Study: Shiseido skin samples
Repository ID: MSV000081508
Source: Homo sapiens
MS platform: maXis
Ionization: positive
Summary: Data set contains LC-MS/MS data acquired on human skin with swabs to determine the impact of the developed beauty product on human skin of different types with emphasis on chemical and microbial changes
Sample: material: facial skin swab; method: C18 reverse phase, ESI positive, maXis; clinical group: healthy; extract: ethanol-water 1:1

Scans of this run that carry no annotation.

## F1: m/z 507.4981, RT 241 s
89.063:258, 102.090:212, 107.067:194, 133.087:656, 145.089:194, 181.054:372, 199.127:202, 203.135:206, 205.122:277, 240.113:235, 250.797:183, 254.147:198, 265.173:204, 275.081:202, 277.091:221, 302.113:206, 364.399:179, 371.238:189, 377.893:179, 380.938:183, 382.108:200, 388.889:181, 396.928:196, 404.095:269, 437.247:223, 470.257:225, 482.458:348, 491.240:225, 498.495:606, 499.004:300, 505.196:185, 505.271:258, 507.496:999

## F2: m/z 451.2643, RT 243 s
89.060:359, 103.075:999, 117.092:413, 131.104:403, 148.106:362, 177.111:325, 233.069:240, 237.166:257, 251.078:166, 257.150:217, 271.164:142, 288.934:305, 335.207:335, 335.853:163, 337.097:227, 341.042:247, 354.979:196, 358.817:196, 368.890:335, 393.238:410, 398.209:234, 403.230:220, 404.169:163, 405.859:250, 409.074:352, 425.927:237, 432.817:149, 433.177:230, 433.244:169, 435.195:149, 448.810:210, 449.260:528, 451.262:962

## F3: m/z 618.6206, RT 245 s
87.045:253, 89.062:209, 131.071:203, 133.085:999, 137.100:160, 175.132:111, 176.097:111, 177.111:561, 178.114:127, 193.105:119, 199.127:111, 204.070:118, 221.136:252, 233.074:234, 269.937:112, 277.135:127, 289.943:110, 303.176:132, 375.102:116, 375.876:118, 376.336:122, 415.246:177, 470.216:110, 499.160:143, 538.103:132, 540.002:185, 549.310:113, 561.692:149, 569.392:176, 596.457:171, 599.528:128, 602.558:150, 611.752:166, 614.348:132, 616.335:111, 618.614:172

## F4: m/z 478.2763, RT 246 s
89.062:135, 103.075:79, 121.068:96, 129.097:92, 137.058:106, 173.068:96, 173.095:144, 181.048:79, 195.112:102, 199.090:149, 233.163:103, 241.144:77, 258.138:101, 267.154:131, 267.178:109, 289.135:123, 309.897:75, 319.101:71, 327.110:95, 334.211:86, 383.122:94, 386.906:91, 389.359:74, 409.116:71, 424.809:131, 424.852:99, 430.840:81, 432.852:94, 435.251:100, 450.551:122, 475.002:95, 475.227:78, 475.278:81, 475.767:146, 476.277:175, 478.280:999

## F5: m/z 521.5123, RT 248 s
89.062:331, 103.082:391, 104.076:423, 133.086:627, 169.033:251, 177.129:363, 178.116:280, 186.991:251, 188.102:261, 220.089:340, 238.058:290, 243.125:369, 254.103:251, 275.151:290, 276.083:347, 285.917:417, 289.061:305, 293.170:261, 312.039:312, 317.943:356, 344.706:305, 396.922:258, 432.739:280, 442.847:315, 446.230:264, 451.239:270, 454.934:331, 472.067:267, 476.330:264, 484.840:261, 498.507:665, 501.909:414, 507.500:999, 507.989:465, 519.287:611, 519.787:522

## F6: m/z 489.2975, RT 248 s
89.078:313, 104.077:213, 117.088:578, 119.087:329, 133.089:470, 145.018:561, 166.086:510, 175.097:437, 181.034:353, 189.045:337, 205.110:249, 207.116:369, 223.152:357, 251.079:999, 293.137:465, 301.164:405, 314.856:321, 337.173:606, 342.846:465, 345.179:245, 347.021:429, 351.256:289, 371.236:333, 378.839:329, 391.928:257, 395.235:225, 428.845:273, 431.237:221, 432.849:261, 441.817:341, 451.047:265, 451.170:225, 467.057:361, 469.257:277, 486.304:534, 489.302:389

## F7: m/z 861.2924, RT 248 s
133.087:262, 163.076:384, 181.054:282, 198.091:404, 215.137:265, 223.092:360, 239.161:296, 254.194:238, 322.154:340, 327.192:411, 351.124:228, 368.118:425, 432.050:224, 440.147:231, 514.339:265, 627.222:221, 650.196:306, 660.148:292, 663.087:343, 675.213:289, 695.663:472, 697.144:262, 710.277:221, 717.356:275, 737.766:296, 774.427:415, 783.485:228, 786.369:377, 793.294:302, 809.424:333, 811.195:279, 828.118:435, 828.263:333, 829.311:228, 838.792:282, 861.286:999

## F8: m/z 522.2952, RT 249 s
89.063:262, 103.072:597, 107.044:140, 133.083:210, 137.061:171, 145.104:146, 147.099:272, 151.084:191, 177.114:289, 191.035:301, 196.911:172, 208.922:113, 209.137:115, 239.137:120, 270.958:112, 312.206:113, 350.416:139, 363.185:146, 368.366:139, 392.151:120, 404.489:143, 454.939:116, 484.265:126, 498.996:261, 499.476:130, 507.492:631, 509.302:123, 511.354:106, 513.748:185, 516.500:105, 519.293:718, 519.499:182, 519.813:303, 520.023:133, 520.315:178, 522.302:999

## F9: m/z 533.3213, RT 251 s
88.048:180, 89.066:219, 93.069:317, 103.074:999, 131.068:214, 133.087:195, 134.088:214, 147.103:204, 162.107:233, 173.080:219, 177.110:305, 188.084:228, 190.120:211, 195.113:274, 202.108:202, 212.140:243, 215.138:334, 232.862:259, 246.147:195, 300.159:283, 332.779:267, 345.792:240, 385.241:252, 387.211:245, 399.358:221, 400.367:221, 416.708:235, 453.291:204, 464.302:187, 491.684:264, 498.496:461, 507.503:343, 510.502:216, 513.792:387, 515.416:235, 519.494:190

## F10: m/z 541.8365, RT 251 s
103.076:999, 117.089:294, 133.088:395, 134.090:264, 143.106:272, 147.107:359, 151.083:305, 187.115:373, 188.108:349, 243.117:259, 251.107:204, 265.091:212, 277.113:226, 299.842:193, 320.190:201, 321.376:207, 322.216:177, 323.852:272, 329.127:294, 337.134:250, 337.205:188, 357.990:329, 369.198:378, 376.210:359, 387.222:174, 396.858:231, 398.849:223, 444.071:191, 473.149:261, 481.288:359, 493.293:226, 507.510:351, 519.133:242, 522.214:210, 524.089:338, 535.315:267

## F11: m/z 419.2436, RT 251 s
103.074:150, 115.059:93, 134.108:122, 161.057:190, 181.048:131, 199.150:114, 224.135:126, 260.911:209, 271.150:117, 285.047:114, 290.141:158, 301.900:109, 302.106:99, 306.364:231, 330.129:139, 334.849:105, 335.191:92, 338.343:95, 341.850:131, 341.892:146, 345.126:178, 354.224:131, 358.892:124, 361.200:75, 369.115:178, 373.160:80, 385.233:112, 389.079:117, 395.340:151, 398.862:192, 401.259:148, 407.228:90, 416.228:195, 417.224:151, 417.314:114, 419.243:999

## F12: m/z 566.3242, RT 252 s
87.053:174, 103.076:420, 104.077:195, 117.092:465, 129.091:204, 133.086:547, 139.063:204, 147.103:231, 149.056:197, 157.082:212, 167.069:201, 177.111:473, 180.071:197, 192.147:276, 195.107:231, 227.066:204, 234.070:225, 235.159:233, 283.181:397, 290.176:185, 309.167:204, 351.160:199, 358.843:208, 373.244:261, 407.307:269, 453.149:212, 463.351:180, 465.197:176, 517.601:238, 528.348:199, 547.190:223, 555.824:178, 563.325:295, 563.848:623, 564.351:441, 566.331:999

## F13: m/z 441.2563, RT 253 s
103.077:312, 117.085:118, 123.114:84, 134.094:117, 147.066:89, 147.087:73, 147.105:169, 149.145:89, 177.113:147, 178.115:70, 196.123:81, 205.060:77, 209.152:79, 211.097:70, 213.108:86, 270.067:100, 271.177:94, 289.156:92, 309.097:78, 317.177:70, 347.173:104, 354.033:78, 359.237:67, 423.836:71, 425.253:81, 432.215:84, 434.861:104, 438.771:94, 439.106:86, 439.286:86, 441.262:999

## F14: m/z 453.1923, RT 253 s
104.071:149, 117.087:91, 133.083:130, 184.070:159, 198.193:210, 202.107:174, 205.820:72, 227.062:157, 231.198:128, 245.968:185, 254.250:134, 270.122:204, 275.154:157, 303.187:117, 313.179:166, 329.896:219, 356.890:244, 361.820:285, 373.881:111, 376.887:132, 383.141:119, 387.210:172, 394.848:111, 398.223:155, 399.672:130, 412.831:185, 419.236:227, 420.251:117, 423.238:217, 434.264:81, 436.002:104, 438.232:123, 440.134:174, 451.001:72, 451.265:472, 453.187:999

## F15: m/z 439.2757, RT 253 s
99.046:282, 103.076:999, 117.093:210, 133.085:254, 143.026:223, 143.106:232, 147.100:529, 161.120:404, 180.187:300, 191.108:188, 199.095:162, 239.045:179, 239.125:179, 247.087:251, 267.058:171, 271.161:197, 275.176:286, 282.172:232, 285.141:230, 292.039:212, 294.837:168, 309.077:219, 312.090:195, 313.227:197, 327.886:243, 343.995:184, 356.802:208, 356.849:184, 377.653:247, 381.250:236, 400.348:188, 411.183:190, 415.140:199, 423.203:223, 427.992:190, 436.266:243

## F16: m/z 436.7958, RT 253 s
101.059:255, 103.076:540, 133.081:222, 147.100:950, 147.119:171, 148.106:232, 157.015:178, 158.093:173, 161.146:227, 173.115:173, 175.094:168, 183.073:175, 191.139:161, 217.125:416, 222.147:173, 223.157:157, 225.088:194, 227.120:213, 235.157:197, 249.170:159, 267.182:225, 284.212:220, 297.900:316, 319.168:164, 326.831:211, 336.190:295, 337.264:208, 338.265:211, 381.815:229, 397.243:180, 407.870:215, 417.248:264, 418.240:234, 434.258:178, 435.152:445, 435.275:999

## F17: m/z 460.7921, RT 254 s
87.044:154, 103.076:999, 104.078:154, 117.092:228, 124.081:123, 129.057:100, 129.094:125, 147.107:221, 148.100:98, 171.078:123, 173.098:132, 177.111:131, 191.057:113, 191.130:107, 195.135:119, 199.093:98, 201.109:107, 205.103:111, 209.138:276, 213.112:103, 217.116:122, 221.141:93, 261.133:116, 283.161:140, 287.148:136, 350.879:102, 393.995:132, 397.101:100, 403.244:137, 417.005:92, 430.333:131

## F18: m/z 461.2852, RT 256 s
89.058:135, 89.066:148, 103.076:999, 104.079:154, 104.922:105, 133.084:262, 165.102:151, 167.072:121, 177.108:168, 180.103:124, 182.085:135, 185.074:138, 199.145:122, 213.127:140, 243.064:102, 243.120:100, 251.922:187, 254.144:140, 265.167:135, 273.877:110, 279.128:145, 287.142:114, 290.143:148, 301.151:111, 305.141:140, 313.153:114, 331.225:137, 335.133:106, 378.973:133, 383.376:202, 400.362:133, 408.866:125, 414.927:116, 459.265:162, 461.291:183

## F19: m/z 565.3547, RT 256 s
89.059:150, 132.058:122, 133.086:67, 157.085:93, 167.055:69, 167.070:70, 177.048:83, 177.112:70, 184.183:104, 221.142:106, 228.118:75, 243.152:94, 258.952:76, 270.121:69, 302.093:75, 349.905:85, 351.129:98, 358.796:72, 367.140:79, 405.760:94, 451.961:92, 464.562:78, 466.858:91, 475.226:72, 504.140:66, 514.860:67, 523.986:77, 542.967:126, 545.053:85, 546.372:69, 555.098:64, 555.610:119, 560.307:107, 563.240:70, 563.356:129, 565.357:999

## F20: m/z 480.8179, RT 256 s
97.030:325, 103.075:999, 104.079:372, 117.089:620, 129.091:298, 133.058:335, 147.102:986, 158.098:335, 165.115:362, 171.103:275, 176.096:329, 177.113:560, 180.104:704, 191.128:332, 228.124:352, 243.119:329, 245.137:419, 249.175:282, 268.154:362, 319.187:322, 329.131:309, 337.163:332, 355.233:271, 359.184:322, 361.952:271, 389.224:439, 419.238:295, 424.467:473, 446.867:442, 453.906:305, 461.275:375, 474.197:282, 477.277:302, 477.813:342, 478.250:288, 479.221:503

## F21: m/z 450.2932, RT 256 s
103.076:285, 117.088:335, 133.085:813, 151.084:376, 165.088:215, 172.104:291, 177.115:326, 189.120:228, 190.124:307, 213.083:291, 221.137:269, 223.158:405, 224.137:250, 227.127:617, 234.098:253, 245.136:999, 254.174:386, 263.073:319, 267.103:253, 267.181:253, 319.197:259, 334.725:303, 337.112:196, 341.198:202, 357.110:218, 389.205:190, 391.231:237, 397.221:351, 397.929:285, 405.841:285, 415.247:247, 417.247:281, 434.949:237, 441.119:209, 447.112:205, 448.250:256

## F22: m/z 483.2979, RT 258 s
86.064:266, 86.100:402, 103.074:564, 117.090:345, 124.042:381, 132.100:313, 133.087:280, 202.119:345, 231.139:338, 235.157:237, 237.936:449, 244.036:338, 253.163:284, 254.147:388, 274.209:302, 287.121:288, 287.686:392, 308.105:388, 321.106:352, 329.187:392, 332.863:244, 387.859:305, 390.065:313, 402.966:280, 415.980:237, 426.844:316, 439.111:453, 447.139:262, 450.492:381, 458.928:309, 464.873:999, 472.685:255, 483.291:478

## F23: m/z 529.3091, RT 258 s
89.060:60, 103.075:243, 104.078:48, 107.071:31, 117.092:90, 131.110:32, 133.088:73, 147.101:74, 166.092:31, 177.108:34, 191.132:47, 217.124:36, 221.135:28, 224.131:36, 226.126:32, 239.088:31, 251.077:36, 255.083:35, 344.055:31, 367.223:30, 378.216:34, 452.065:30, 500.988:28, 503.310:30, 507.490:77, 508.606:34, 514.288:29, 517.002:43, 526.300:69, 526.823:128, 527.313:49, 529.306:999

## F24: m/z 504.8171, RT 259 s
103.074:999, 103.093:322, 127.075:253, 133.087:504, 147.098:689, 151.086:289, 162.106:262, 173.045:221, 173.100:268, 191.128:316, 205.071:322, 250.173:212, 252.137:260, 253.156:265, 261.150:218, 263.198:218, 267.185:274, 288.005:316, 305.152:358, 311.201:301, 321.233:292, 331.154:265, 345.193:271, 368.989:233, 388.884:212, 394.675:280, 398.854:242, 399.369:215, 417.265:212, 422.741:262, 429.332:221, 451.232:268, 458.889:328, 483.937:271, 494.925:265, 503.283:307

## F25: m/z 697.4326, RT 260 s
139.080:26, 177.049:32, 177.107:17, 209.078:42, 217.996:30, 234.063:23, 294.050:17, 316.117:20, 349.877:24, 350.232:26, 357.155:24, 387.901:20, 405.454:26, 406.419:23, 424.235:24, 435.446:24, 436.117:20, 441.146:21, 446.133:38, 448.135:47, 458.829:22, 483.313:23, 508.100:17, 510.191:20, 511.238:17, 531.113:25, 563.799:32, 576.194:33, 589.637:30, 601.075:40, 613.334:24, 618.387:20, 626.196:25, 663.227:17, 694.526:29, 697.434:999

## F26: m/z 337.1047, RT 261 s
103.077:248, 117.096:155, 123.118:267, 187.105:122, 204.221:57, 209.059:130, 223.128:128, 231.086:214, 247.143:214, 279.194:225, 285.195:192, 292.891:179, 309.147:130, 318.952:117, 320.900:119, 335.217:141, 337.104:999

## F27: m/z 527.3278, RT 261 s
87.042:406, 101.060:443, 103.075:999, 117.091:612, 131.077:560, 133.083:723, 139.074:420, 147.107:420, 151.085:383, 177.111:500, 180.108:341, 201.096:406, 261.151:551, 263.064:364, 268.157:406, 274.179:350, 281.103:355, 324.208:401, 353.213:378, 377.462:527, 381.125:345, 389.267:355, 419.026:471, 429.025:369, 432.856:579, 442.484:439, 471.984:425, 479.294:364, 489.123:383, 491.885:430, 498.490:453, 507.509:443, 524.971:383, 525.148:388, 525.242:369, 527.336:705

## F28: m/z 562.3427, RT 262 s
89.059:226, 103.074:999, 110.104:101, 131.070:105, 133.084:261, 134.091:202, 147.100:342, 147.123:123, 148.103:103, 161.120:306, 173.113:109, 177.107:167, 191.130:338, 199.113:113, 221.138:218, 232.126:99, 239.151:194, 246.141:92, 247.080:118, 261.079:107, 275.195:109, 279.177:108, 287.695:99, 290.888:98, 301.185:97, 337.112:103, 348.992:103, 349.979:120, 357.055:111, 369.213:99, 390.207:106, 433.469:128, 450.025:102, 451.250:94, 555.760:96, 560.386:98

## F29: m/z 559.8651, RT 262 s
103.079:498, 107.068:216, 115.893:230, 117.052:225, 117.091:673, 133.084:633, 147.100:742, 174.123:283, 177.115:999, 197.076:244, 224.176:187, 243.013:196, 277.145:208, 278.100:276, 281.188:228, 304.178:199, 324.211:204, 328.930:220, 331.137:201, 338.219:208, 342.193:201, 354.801:247, 363.242:206, 370.858:175, 382.993:194, 433.982:177, 464.351:175, 490.298:216, 491.789:185, 500.934:261, 506.804:177, 529.314:218, 532.267:213, 542.256:249, 545.461:192, 558.335:448

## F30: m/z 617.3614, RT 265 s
80.052:97, 103.074:156, 131.074:150, 133.086:483, 147.104:221, 158.087:96, 162.109:97, 177.111:219, 182.124:119, 209.135:94, 212.138:128, 253.163:188, 275.055:89, 303.027:91, 380.232:126, 388.203:105, 410.082:79, 413.797:94, 417.164:96, 420.140:77, 435.144:102, 443.294:81, 448.129:102, 454.347:79, 468.806:144, 495.789:79, 506.082:83, 534.162:118, 570.785:87, 571.503:118, 583.319:91, 587.841:99, 614.877:149, 615.393:170, 615.751:81, 617.361:999

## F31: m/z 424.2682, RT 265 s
89.063:335, 89.089:455, 103.078:999, 117.091:751, 133.083:745, 143.084:362, 146.095:236, 147.099:254, 156.101:356, 160.088:293, 173.096:356, 173.126:233, 180.101:311, 185.046:257, 191.129:305, 207.173:224, 210.147:236, 223.155:344, 261.137:209, 265.169:218, 298.113:233, 299.035:254, 306.200:571, 308.905:254, 318.873:251, 324.907:257, 327.178:299, 330.329:269, 336.106:386, 360.877:281, 371.378:242, 382.038:242, 416.214:353

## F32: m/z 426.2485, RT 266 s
103.077:977, 107.085:282, 117.085:312, 178.121:326, 201.126:321, 212.073:308, 228.124:251, 247.083:546, 251.133:370, 253.162:242, 263.021:418, 268.158:343, 270.918:422, 272.883:700, 282.084:343, 313.147:260, 315.173:224, 319.162:326, 327.198:365, 332.882:484, 334.090:273, 347.184:317, 347.227:400, 364.820:339, 377.883:348, 390.894:308, 391.228:295, 391.272:436, 424.273:220, 424.312:286, 424.695:317, 426.247:999

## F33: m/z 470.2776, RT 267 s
77.061:63, 89.062:121, 101.060:78, 103.076:357, 108.074:63, 117.093:289, 131.071:86, 131.110:69, 133.087:310, 140.088:62, 147.101:144, 161.118:164, 173.097:78, 180.108:67, 207.101:69, 209.079:70, 221.135:91, 225.075:62, 230.135:78, 268.154:70, 279.181:82, 282.170:79, 291.174:75, 297.198:103, 377.977:62, 395.657:65, 398.879:64, 403.210:61, 409.908:76, 427.858:64, 467.263:209, 467.320:68, 467.768:152, 467.802:71, 468.289:75, 470.278:999

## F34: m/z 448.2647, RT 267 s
85.066:557, 91.068:647, 103.075:999, 117.088:484, 123.045:563, 129.023:400, 133.085:531, 147.103:636, 158.094:552, 162.121:463, 167.117:636, 169.100:710, 177.105:573, 185.123:500, 206.088:468, 209.135:584, 217.118:473, 223.136:468, 237.050:447, 249.137:594, 261.140:526, 272.924:415, 284.195:610, 359.202:794, 360.379:394, 361.007:484, 363.153:421, 371.189:436, 372.847:578, 381.107:468, 389.227:457, 431.958:478, 432.323:521, 436.342:415, 446.286:626, 446.651:526

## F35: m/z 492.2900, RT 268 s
89.059:165, 103.076:572, 117.091:263, 118.094:69, 127.064:109, 133.087:169, 147.099:234, 161.120:102, 165.099:111, 173.111:67, 175.096:93, 177.112:225, 191.128:99, 195.108:69, 195.145:63, 203.778:79, 209.142:91, 221.141:96, 223.114:75, 375.194:67, 401.825:72, 452.255:91, 453.954:71, 477.012:62, 489.336:67, 489.814:69, 492.293:999

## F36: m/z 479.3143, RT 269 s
101.066:233, 103.075:999, 117.090:230, 131.104:199, 133.092:192, 134.087:185, 147.097:422, 161.115:178, 169.115:268, 172.103:204, 173.049:235, 177.109:206, 191.067:166, 191.125:432, 193.118:237, 198.134:351, 202.103:178, 246.880:176, 249.107:242, 280.189:228, 297.185:166, 302.892:292, 327.207:233, 339.152:199, 353.223:214, 369.246:171, 407.273:166, 414.009:209, 421.250:339, 429.933:176, 447.267:185, 450.850:332, 456.987:176, 462.846:180, 465.934:235, 477.296:372

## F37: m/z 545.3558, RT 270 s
89.060:89, 102.065:92, 103.075:636, 117.091:526, 118.094:93, 119.093:138, 129.091:119, 131.102:183, 133.087:454, 147.102:999, 161.117:358, 165.112:120, 177.110:647, 180.108:98, 190.119:118, 191.128:177, 199.118:118, 209.144:134, 219.123:171, 306.172:98, 311.198:98, 329.973:92, 341.207:157, 359.200:162, 368.236:169, 375.208:97, 419.833:98, 433.229:92, 465.255:124, 468.339:91, 475.815:91, 486.829:112, 496.577:116, 507.986:90, 521.297:142, 543.333:181

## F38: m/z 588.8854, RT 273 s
87.081:122, 103.075:554, 104.078:160, 117.091:999, 118.093:112, 127.070:143, 131.054:124, 131.104:97, 133.088:392, 145.126:105, 147.103:656, 161.118:260, 173.095:143, 177.115:148, 179.072:104, 209.134:166, 223.180:112, 224.127:104, 241.173:101, 245.185:150, 287.694:95, 304.187:160, 311.210:95, 343.006:112, 356.180:105, 369.170:132, 493.168:121, 527.649:134, 528.789:105, 530.313:110, 532.980:108, 540.337:127, 551.372:100, 555.817:117, 585.325:99, 585.528:107

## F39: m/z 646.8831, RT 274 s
83.062:74, 89.043:64, 103.075:383, 117.092:131, 131.105:76, 147.101:442, 161.106:62, 162.121:62, 175.099:75, 175.136:103, 179.127:76, 191.127:91, 193.051:64, 205.146:94, 227.123:74, 235.159:88, 253.164:122, 283.168:65, 328.338:73, 359.208:88, 383.197:66, 413.267:84, 423.199:61, 441.278:79, 519.063:73, 553.307:89, 554.769:62, 573.324:87, 597.346:71, 609.479:66, 643.372:68, 643.902:251, 644.018:97, 644.406:233, 644.904:131, 646.883:999

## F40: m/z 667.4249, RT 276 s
103.074:76, 131.065:24, 133.082:51, 147.104:41, 161.118:42, 173.098:25, 177.126:26, 189.145:24, 220.122:24, 223.157:22, 235.142:30, 235.163:21, 244.907:19, 259.144:27, 293.179:25, 305.199:29, 306.839:25, 335.180:20, 337.210:25, 349.184:21, 435.252:24, 486.300:22, 493.300:21, 499.326:21, 512.253:22, 523.945:27, 531.867:41, 556.674:19, 586.748:28, 591.021:25, 592.867:27, 625.345:25, 637.383:21, 665.390:56, 665.918:97, 667.424:999
